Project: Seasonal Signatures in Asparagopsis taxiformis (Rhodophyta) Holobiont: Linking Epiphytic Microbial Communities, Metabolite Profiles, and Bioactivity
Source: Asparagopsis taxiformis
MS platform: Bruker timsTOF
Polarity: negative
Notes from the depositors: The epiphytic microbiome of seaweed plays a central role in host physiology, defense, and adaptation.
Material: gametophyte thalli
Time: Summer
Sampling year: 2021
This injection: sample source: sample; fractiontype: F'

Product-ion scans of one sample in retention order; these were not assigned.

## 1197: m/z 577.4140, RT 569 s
{"peaks": [[577.4155, 100], [350.2082, 11], [349.2024, 52], [335.1936, 11], [269.2493, 10], [257.2132, 21], [243.1988, 26], [227.1983, 19], [126.9050, 64]]}

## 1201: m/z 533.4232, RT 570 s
{"peaks": [[533.4238, 100], [475.3820, 6], [474.3870, 36], [473.3846, 97], [213.1864, 6], [126.9049, 18]]}

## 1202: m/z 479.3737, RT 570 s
{"peaks": [[110.9911, 100]]}

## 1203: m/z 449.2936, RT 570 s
{"peaks": [[434.2695, 14], [433.2627, 72], [405.2842, 20], [365.1796, 13], [364.1858, 30], [363.1849, 100], [356.8500, 12]]}

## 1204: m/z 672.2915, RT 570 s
{"peaks": [[488.2596, 37], [448.2431, 29], [284.2582, 100], [282.2810, 26], [244.9799, 32]]}

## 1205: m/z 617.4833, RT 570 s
{"peaks": [[617.4747, 33], [601.4537, 49], [531.3719, 50], [364.1840, 29], [363.1849, 100], [126.9047, 64]]}

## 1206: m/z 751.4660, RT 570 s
{"peaks": [[751.4675, 100], [126.9042, 24]]}

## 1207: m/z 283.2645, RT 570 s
{"peaks": [[283.2627, 100], [266.2274, 13]]}

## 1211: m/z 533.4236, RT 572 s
{"peaks": [[533.4240, 100], [475.3857, 7], [474.3874, 41], [473.3848, 83], [126.9052, 18]]}

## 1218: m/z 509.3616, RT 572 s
{"peaks": [[282.2053, 98], [126.9056, 100]]}

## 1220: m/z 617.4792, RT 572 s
{"peaks": [[617.4797, 47], [603.4481, 43], [601.4581, 91], [532.3742, 51], [531.3688, 73], [363.1835, 79], [126.9051, 100]]}

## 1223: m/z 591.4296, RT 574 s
{"peaks": [[591.4290, 79], [533.3533, 7], [350.2027, 12], [349.2057, 29], [349.1907, 8], [334.2143, 5], [333.2064, 5], [258.2148, 22], [257.2129, 100], [241.2173, 13]]}

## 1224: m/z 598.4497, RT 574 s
{"peaks": [[598.4486, 100], [537.5070, 7], [536.4973, 13], [536.3566, 9], [534.3560, 11], [533.3484, 43], [269.2489, 68], [126.9057, 28]]}

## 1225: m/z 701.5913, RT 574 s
{"peaks": [[643.5752, 16], [642.5759, 61], [641.5734, 100], [516.2814, 5], [496.2836, 8], [476.2780, 9], [456.2653, 5], [313.2942, 7], [312.2905, 43]]}

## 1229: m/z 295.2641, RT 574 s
{"peaks": [[295.2645, 100]]}

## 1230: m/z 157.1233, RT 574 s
{"peaks": [[157.1248, 100]]}

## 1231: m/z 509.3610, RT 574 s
{"peaks": [[359.2413, 100]]}

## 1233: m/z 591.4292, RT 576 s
{"peaks": [[591.4283, 100], [533.3490, 9], [521.2510, 2], [349.2043, 42], [333.2064, 3], [258.2177, 10], [257.2129, 52], [243.1976, 3], [242.2205, 5], [241.2160, 15]]}

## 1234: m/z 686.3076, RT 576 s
{"peaks": [[642.5811, 42], [641.5735, 100], [496.2838, 7], [476.2758, 15], [456.2654, 9], [313.2938, 6], [312.2911, 21]]}

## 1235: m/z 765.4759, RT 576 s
{"peaks": [[765.4804, 100], [763.4657, 1], [530.2758, 1], [529.2552, 6], [302.2071, 1], [301.2111, 2], [253.2165, 2], [253.2072, 1], [152.9903, 1]]}

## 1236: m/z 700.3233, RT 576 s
{"peaks": [[642.5737, 32], [641.5713, 100], [540.2701, 7], [516.2848, 9], [496.2842, 9], [476.2735, 9], [456.2676, 5], [313.2957, 20], [312.2914, 79], [305.0051, 7]]}

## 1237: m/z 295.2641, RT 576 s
{"peaks": [[295.2651, 100], [223.1628, 6]]}

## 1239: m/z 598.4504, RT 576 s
{"peaks": [[598.4524, 100], [536.4971, 16], [535.3460, 12], [534.3480, 24], [533.3522, 86], [270.2466, 24], [269.2523, 58], [126.9044, 24]]}

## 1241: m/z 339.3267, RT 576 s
{"peaks": [[339.3277, 100]]}

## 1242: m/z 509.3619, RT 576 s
{"peaks": [[364.1835, 84], [363.1864, 100]]}

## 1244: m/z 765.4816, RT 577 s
{"peaks": [[765.4816, 100]]}

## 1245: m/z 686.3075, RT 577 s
{"peaks": [[642.5740, 22], [642.5482, 5], [641.5724, 100], [496.2841, 8], [476.2776, 7], [456.2669, 5], [313.2929, 6], [312.2916, 30], [312.2742, 5]]}

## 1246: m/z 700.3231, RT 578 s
{"peaks": [[642.5745, 28], [641.5721, 100], [516.2881, 9], [496.2786, 8], [477.2782, 5], [476.2780, 8], [456.2691, 13], [313.2954, 14], [312.2900, 94], [305.0052, 6]]}

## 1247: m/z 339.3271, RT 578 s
{"peaks": [[339.3255, 100], [281.2480, 16]]}

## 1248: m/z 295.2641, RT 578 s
{"peaks": [[295.2646, 100]]}

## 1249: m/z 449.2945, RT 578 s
{"peaks": [[434.2657, 18], [433.2611, 85], [365.1852, 14], [364.1859, 41], [363.1823, 100], [293.0945, 11]]}

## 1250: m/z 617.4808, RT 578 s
{"peaks": [[617.4781, 48], [615.4496, 35], [603.4469, 17], [602.4568, 53], [601.4484, 60], [532.3693, 38], [531.3727, 100], [364.1884, 20], [363.1843, 53]]}

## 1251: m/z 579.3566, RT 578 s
{"peaks": [[577.4213, 30], [533.3508, 100], [263.1631, 36]]}

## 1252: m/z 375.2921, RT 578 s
{"peaks": [[329.2887, 100]]}

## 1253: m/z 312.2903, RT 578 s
{"peaks": [[126.9059, 100]]}

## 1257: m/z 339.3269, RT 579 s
{"peaks": [[339.3274, 100]]}

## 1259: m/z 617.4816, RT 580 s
{"peaks": [[617.4783, 50], [603.4563, 24], [602.4518, 63], [601.4490, 100], [532.3748, 32], [531.3715, 56], [364.1859, 46], [363.1806, 68]]}

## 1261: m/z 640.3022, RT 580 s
{"peaks": [[577.3641, 26], [312.2928, 71], [282.2525, 22], [161.0989, 100]]}

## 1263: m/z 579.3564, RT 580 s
{"peaks": [[535.3502, 40], [534.3588, 44], [533.3461, 100], [126.9064, 40]]}

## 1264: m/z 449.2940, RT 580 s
{"peaks": [[434.2621, 38], [433.2642, 88], [370.3412, 17], [365.1826, 21], [364.1871, 26], [363.1826, 100], [154.9956, 16]]}

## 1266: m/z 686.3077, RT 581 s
{"peaks": [[642.5719, 27], [641.5728, 100], [516.2876, 7], [496.2842, 9], [496.2608, 4], [476.2705, 9], [357.2781, 6], [313.2983, 9], [312.2896, 39], [126.9044, 5]]}

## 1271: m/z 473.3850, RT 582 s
{"peaks": [[473.3803, 100], [219.0952, 11]]}

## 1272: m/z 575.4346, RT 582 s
{"peaks": [[575.4332, 100], [565.7131, 8], [334.2112, 30], [333.2101, 71], [321.1762, 13], [255.2315, 7], [241.2174, 54], [213.2600, 7]]}

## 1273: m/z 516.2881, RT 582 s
{"peaks": [[473.3872, 100]]}

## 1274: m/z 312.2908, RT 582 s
{"peaks": [[293.0995, 100]]}

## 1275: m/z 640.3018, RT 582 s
{"peaks": [[313.2954, 33], [239.0358, 18], [161.1012, 100]]}

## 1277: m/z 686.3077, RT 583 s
{"peaks": [[642.5798, 17], [642.5606, 7], [641.5716, 100], [516.2902, 10], [497.2869, 7], [496.2807, 8], [476.2780, 11], [456.2675, 11], [313.2961, 13], [312.2913, 56]]}

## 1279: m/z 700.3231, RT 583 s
{"peaks": [[642.5757, 18], [641.5716, 47], [516.2865, 15], [496.2818, 17], [476.2764, 14], [456.2684, 7], [313.2928, 17], [312.2910, 100], [305.0038, 5]]}

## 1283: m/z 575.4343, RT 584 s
{"peaks": [[575.4348, 100], [334.2184, 24], [334.2035, 19], [333.2100, 85], [269.2482, 16], [242.2217, 13], [241.2173, 75], [241.0869, 13], [239.2017, 15], [126.9050, 28]]}

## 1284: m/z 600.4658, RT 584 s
{"peaks": [[600.4667, 100], [534.3519, 9], [270.2548, 5], [269.2498, 23], [126.9051, 90]]}

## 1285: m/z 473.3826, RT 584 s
{"peaks": [[473.3874, 100], [219.0877, 16]]}

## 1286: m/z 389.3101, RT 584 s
{"peaks": [[329.2871, 100]]}

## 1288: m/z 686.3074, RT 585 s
{"peaks": [[642.5718, 22], [641.5732, 100], [521.1471, 7], [516.2869, 12], [496.2850, 8], [476.2747, 23], [426.2754, 7], [391.0218, 10], [313.2999, 9], [312.2904, 61]]}

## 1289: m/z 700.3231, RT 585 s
{"peaks": [[642.5770, 18], [641.5711, 61], [516.2895, 9], [497.2849, 7], [496.2830, 17], [476.2742, 10], [457.2738, 4], [456.2686, 11], [313.2935, 19], [312.2910, 100]]}

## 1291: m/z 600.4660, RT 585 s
{"peaks": [[600.4660, 100], [535.3271, 4], [534.3519, 8], [295.2649, 6], [269.2504, 25], [126.9051, 55]]}

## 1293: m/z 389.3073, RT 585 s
{"peaks": [[329.2878, 100]]}

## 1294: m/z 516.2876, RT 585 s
{"peaks": [[516.4153, 57], [515.4166, 100]]}

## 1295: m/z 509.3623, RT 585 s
{"peaks": [[363.1871, 100], [126.9064, 100], [126.8349, 87]]}

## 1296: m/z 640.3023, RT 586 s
{"peaks": [[309.2848, 37], [161.1021, 100]]}

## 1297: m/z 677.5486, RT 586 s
{"peaks": [[126.9060, 100]]}
